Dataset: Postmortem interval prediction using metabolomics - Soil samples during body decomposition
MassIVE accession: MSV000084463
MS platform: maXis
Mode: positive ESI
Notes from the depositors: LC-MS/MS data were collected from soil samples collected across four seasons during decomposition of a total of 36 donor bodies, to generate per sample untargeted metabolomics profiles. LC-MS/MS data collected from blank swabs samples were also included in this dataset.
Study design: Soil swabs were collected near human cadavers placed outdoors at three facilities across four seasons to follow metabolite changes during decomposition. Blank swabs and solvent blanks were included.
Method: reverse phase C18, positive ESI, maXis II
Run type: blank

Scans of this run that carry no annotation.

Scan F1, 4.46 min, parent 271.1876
271.186/1.000
246.998/0.158
195.132/0.152
253.167/0.141
91.018/0.133
211.203/0.114
237.168/0.103
211.093/0.073
174.806/0.052

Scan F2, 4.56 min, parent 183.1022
159.972/1.000
131.978/0.408
151.981/0.248
161.095/0.156

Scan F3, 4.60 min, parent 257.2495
135.114/1.000
105.040/0.984
105.022/0.875
251.081/0.828
239.226/0.797
247.082/0.640
241.139/0.578
220.218/0.531
221.183/0.187

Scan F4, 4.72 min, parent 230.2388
173.064/1.000
165.157/0.851
202.040/0.687

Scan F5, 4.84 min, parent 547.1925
337.103/1.000
338.113/0.189
233.079/0.147
337.041/0.059

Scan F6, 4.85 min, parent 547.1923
337.104/1.000
338.104/0.241
233.074/0.179
339.093/0.049
337.024/0.046
234.085/0.041

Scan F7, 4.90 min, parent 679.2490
365.135/1.000
337.103/0.482
366.136/0.211
338.108/0.087

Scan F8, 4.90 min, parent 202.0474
174.043/1.000
90.968/0.408

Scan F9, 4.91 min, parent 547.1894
337.107/1.000
338.108/0.151
233.071/0.110
339.113/0.044

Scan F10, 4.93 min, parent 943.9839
337.100/1.000
201.116/0.610
376.172/0.513
170.983/0.478
181.088/0.460
338.099/0.425
333.045/0.389
459.056/0.381
878.876/0.354
340.223/0.301
448.022/0.265
659.367/0.265
660.934/0.265
891.111/0.265
941.106/0.239
463.232/0.221

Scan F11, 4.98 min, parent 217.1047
105.032/1.000
215.023/0.396
200.110/0.251
197.014/0.225
181.115/0.146
178.993/0.142
198.152/0.138
201.108/0.044

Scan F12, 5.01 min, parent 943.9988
944.005/1.000
337.084/0.318
657.012/0.133
176.985/0.118
599.096/0.118
494.906/0.115
364.013/0.106
281.170/0.103
631.024/0.097
657.963/0.058
232.889/0.048
745.090/0.039

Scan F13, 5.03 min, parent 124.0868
124.086/1.000
124.056/0.042

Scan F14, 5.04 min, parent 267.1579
267.160/1.000
249.173/0.246
136.074/0.207
183.077/0.164
218.974/0.128
111.120/0.109
265.125/0.097
163.063/0.049

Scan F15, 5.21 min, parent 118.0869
118.090/1.000
118.065/0.196
118.241/0.047

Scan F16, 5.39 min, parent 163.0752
105.031/1.000

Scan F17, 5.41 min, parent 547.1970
337.102/1.000
338.106/0.289
233.079/0.158
337.024/0.084

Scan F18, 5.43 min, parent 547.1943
337.105/1.000
338.098/0.172
233.084/0.113

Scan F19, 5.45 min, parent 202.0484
202.046/1.000
187.085/0.104
185.049/0.077
183.098/0.046
142.022/0.043

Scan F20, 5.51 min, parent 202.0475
202.051/1.000
185.074/0.136
118.968/0.105
174.062/0.080
134.993/0.077
164.971/0.074

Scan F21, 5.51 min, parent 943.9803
943.971/1.000
673.405/0.407
888.041/0.235
497.288/0.214
741.164/0.206
359.038/0.198
433.028/0.169
665.147/0.161
279.150/0.152
471.119/0.148
177.040/0.144
381.231/0.144
302.149/0.136
661.333/0.123
783.113/0.103
634.393/0.095
630.856/0.066
565.050/0.045

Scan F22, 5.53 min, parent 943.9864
943.995/1.000
266.998/0.152
283.178/0.140
677.992/0.125
909.128/0.117
274.158/0.115
362.856/0.099
231.063/0.089
704.770/0.089
663.351/0.084
717.259/0.084
638.771/0.082
675.328/0.080
401.068/0.078
472.982/0.072
537.171/0.072
290.806/0.068
439.014/0.068
631.377/0.068
635.297/0.066
337.098/0.058
631.272/0.047

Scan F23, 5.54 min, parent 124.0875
84.967/1.000

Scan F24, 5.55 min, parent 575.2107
365.135/1.000
337.109/0.700
365.097/0.397
261.120/0.365
366.135/0.220
233.079/0.165
366.090/0.149
262.112/0.129
338.099/0.123
340.109/0.123
338.209/0.117
336.765/0.113
513.175/0.099
486.048/0.089
394.886/0.083
339.066/0.079
367.148/0.079
337.045/0.077
311.176/0.075
164.903/0.073
259.093/0.071
262.926/0.069

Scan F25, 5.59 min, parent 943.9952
943.999/1.000
312.965/0.160
611.311/0.122
920.983/0.122
341.170/0.109
662.331/0.109
369.928/0.106
289.070/0.104
538.123/0.095
251.129/0.093
319.890/0.091
461.182/0.089
349.041/0.086
597.991/0.086
867.013/0.082
633.373/0.080
522.736/0.071
313.008/0.069
497.148/0.064
659.338/0.060
391.047/0.053
625.302/0.053

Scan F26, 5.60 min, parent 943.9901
943.986/1.000
789.972/0.154
341.070/0.137
418.965/0.127
337.080/0.107
315.106/0.104
404.977/0.095
639.383/0.095
563.139/0.090
515.204/0.087
531.299/0.087
840.061/0.087
338.111/0.080
269.057/0.067
566.945/0.062
941.368/0.057
487.223/0.050
554.964/0.042

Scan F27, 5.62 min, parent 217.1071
215.014/1.000
145.090/0.183
106.958/0.164
105.037/0.161
80.948/0.135

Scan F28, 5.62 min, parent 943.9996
921.083/1.000
337.113/0.951
637.412/0.902
369.213/0.869
643.005/0.820
891.046/0.722
429.010/0.623
435.061/0.623
885.239/0.558
705.335/0.443
734.781/0.443
730.172/0.410
441.141/0.328
290.184/0.295
934.613/0.180

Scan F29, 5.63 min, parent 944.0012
944.003/1.000
852.497/0.127
362.939/0.117
659.116/0.114
446.983/0.106
641.038/0.106
719.043/0.103
515.029/0.101
661.323/0.098
283.044/0.096
533.028/0.096
241.120/0.093
881.576/0.090
727.158/0.082
739.027/0.080
796.804/0.077
920.905/0.074
390.100/0.072
925.091/0.072
786.476/0.061
383.102/0.048
525.616/0.048

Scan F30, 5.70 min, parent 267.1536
267.153/1.000
151.149/0.184
251.062/0.178
214.966/0.152
205.165/0.129
155.118/0.123
231.133/0.099

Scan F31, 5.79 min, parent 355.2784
125.136/1.000
332.311/0.755
149.055/0.663
303.144/0.663
200.058/0.612
249.052/0.592
121.058/0.449
353.260/0.388
313.292/0.347
331.314/0.347
234.079/0.327
240.193/0.163

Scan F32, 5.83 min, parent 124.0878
124.088/1.000
118.031/0.127

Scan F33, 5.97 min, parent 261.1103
245.121/1.000
152.080/0.708
207.090/0.569
184.097/0.486

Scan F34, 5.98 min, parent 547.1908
337.103/1.000
338.109/0.213
233.081/0.115
337.018/0.077
339.116/0.061
339.091/0.042
204.945/0.040

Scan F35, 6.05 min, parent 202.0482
202.049/1.000
187.092/0.118
132.094/0.086
185.036/0.086
182.043/0.066

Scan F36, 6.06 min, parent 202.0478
202.045/1.000
195.955/0.109
121.104/0.090
187.129/0.084
156.145/0.068
89.011/0.059
161.074/0.053

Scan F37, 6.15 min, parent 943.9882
943.980/1.000
147.084/0.193
109.066/0.182
656.100/0.179
160.072/0.165
297.013/0.161
473.077/0.158
581.299/0.144
339.108/0.137
599.267/0.137
409.057/0.123
337.102/0.119
774.879/0.119
338.098/0.116
379.009/0.098
901.109/0.098
660.305/0.074
638.994/0.070
567.099/0.063
710.125/0.056

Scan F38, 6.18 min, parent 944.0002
943.999/1.000
722.426/0.101
882.520/0.093
630.899/0.090
189.103/0.088
556.187/0.051
904.177/0.051
928.423/0.043

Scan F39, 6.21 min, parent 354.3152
332.305/1.000
354.317/0.581
331.291/0.523
149.064/0.443
148.081/0.333
352.348/0.333
316.194/0.316
131.096/0.293
296.282/0.293
331.067/0.293
349.303/0.287
223.124/0.281
241.078/0.264
297.178/0.247
331.206/0.230
234.060/0.155
222.047/0.075

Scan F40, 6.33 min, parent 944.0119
247.123/1.000
253.089/0.983
167.081/0.881
927.183/0.864
335.007/0.814
629.121/0.763
893.926/0.746
435.167/0.729
942.140/0.729
403.246/0.644
325.182/0.593
371.082/0.508
622.825/0.508
573.211/0.475
290.180/0.441
390.975/0.373
529.117/0.356
421.905/0.339
244.058/0.305
523.142/0.271

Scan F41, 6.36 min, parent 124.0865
124.088/1.000
123.048/0.166
123.020/0.114

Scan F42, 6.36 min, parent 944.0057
944.003/1.000
672.304/0.291
247.126/0.270
380.264/0.246
383.202/0.246
885.029/0.204
299.179/0.194
927.090/0.163
399.102/0.149
117.065/0.135
551.295/0.131
407.042/0.111
736.250/0.107
340.194/0.097
629.189/0.097
261.163/0.086

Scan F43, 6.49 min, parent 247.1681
124.087/1.000

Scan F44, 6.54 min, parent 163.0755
105.033/1.000
106.035/0.226
148.065/0.070

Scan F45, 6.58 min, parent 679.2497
365.134/1.000
337.104/0.648
366.139/0.282
338.104/0.091
367.147/0.044

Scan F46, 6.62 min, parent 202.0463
202.048/1.000
202.015/0.213
201.980/0.135
201.136/0.101
201.077/0.091
201.898/0.072
201.049/0.068

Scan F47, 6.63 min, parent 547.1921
337.097/1.000
338.111/0.317
233.081/0.102
339.103/0.063
337.023/0.050

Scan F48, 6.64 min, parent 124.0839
124.086/1.000
107.080/0.087

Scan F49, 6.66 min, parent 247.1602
124.087/1.000
150.021/0.295
125.087/0.194
206.142/0.194
165.122/0.190
177.047/0.181
124.126/0.055

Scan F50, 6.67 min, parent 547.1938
337.103/1.000
338.108/0.233
233.077/0.181
339.104/0.060
526.488/0.045
228.966/0.044

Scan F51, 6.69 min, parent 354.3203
331.282/1.000
354.323/0.884
331.315/0.789
117.069/0.558
222.058/0.558
349.321/0.517
313.292/0.497
332.297/0.497
275.201/0.415
161.012/0.408
154.165/0.367
167.110/0.361
314.284/0.299
251.248/0.292
333.319/0.279
149.102/0.252
233.057/0.252
350.329/0.252
319.224/0.245
337.272/0.238
311.276/0.231
332.368/0.075

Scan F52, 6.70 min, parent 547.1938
337.104/1.000
338.107/0.234
233.072/0.152
337.034/0.062
433.187/0.047
338.072/0.041

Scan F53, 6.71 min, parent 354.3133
331.301/1.000
354.310/0.916
331.260/0.272
113.135/0.268
99.057/0.250
332.316/0.235
309.052/0.184
332.294/0.169
334.718/0.169
313.299/0.158
214.954/0.154
233.055/0.154
293.195/0.151
230.103/0.147
249.939/0.147
317.135/0.143
247.210/0.136
315.280/0.136
223.252/0.132
333.301/0.118
222.025/0.107
307.272/0.107

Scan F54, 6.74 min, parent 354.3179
331.289/1.000
313.276/0.754
331.221/0.492
314.308/0.369
117.063/0.362
230.103/0.354
129.052/0.300
203.151/0.277
332.300/0.254
352.214/0.254
349.314/0.146

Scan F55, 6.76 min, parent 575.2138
365.139/1.000
337.099/0.721
338.107/0.354
261.119/0.331
261.068/0.263
261.103/0.243
337.064/0.225
366.141/0.219
259.100/0.114
366.100/0.112
531.195/0.112
336.869/0.102
532.274/0.098
339.110/0.094
339.219/0.080
368.147/0.066
515.231/0.060
368.456/0.048

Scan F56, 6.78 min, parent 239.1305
163.078/1.000
164.075/0.899
200.976/0.293
127.003/0.278
181.080/0.273
99.038/0.263
109.079/0.263
85.100/0.242
239.129/0.207
155.975/0.151
163.141/0.116
117.086/0.056

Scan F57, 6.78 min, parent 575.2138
365.137/1.000
337.103/0.903
261.109/0.402
366.143/0.300
338.087/0.282
365.079/0.191
235.091/0.112
366.064/0.108
262.086/0.107
234.086/0.103
233.094/0.095
174.022/0.093
261.057/0.089
235.070/0.083
319.181/0.079
363.180/0.079
337.190/0.077
233.067/0.065
244.109/0.063
338.019/0.053

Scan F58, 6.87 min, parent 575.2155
365.134/1.000
337.106/0.524
261.109/0.419
366.135/0.347
367.150/0.178
365.064/0.119
243.093/0.096
261.079/0.089
233.076/0.086
290.996/0.070
573.120/0.069
373.092/0.066
366.098/0.050
262.117/0.047
461.172/0.046
531.243/0.045
532.238/0.043

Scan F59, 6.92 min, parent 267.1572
267.154/1.000
249.148/0.246
231.132/0.188
191.142/0.177
249.243/0.101

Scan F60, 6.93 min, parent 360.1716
163.073/1.000
164.081/0.345
105.035/0.293
342.183/0.143
343.121/0.134
344.268/0.083
105.017/0.076
358.229/0.062
241.138/0.050
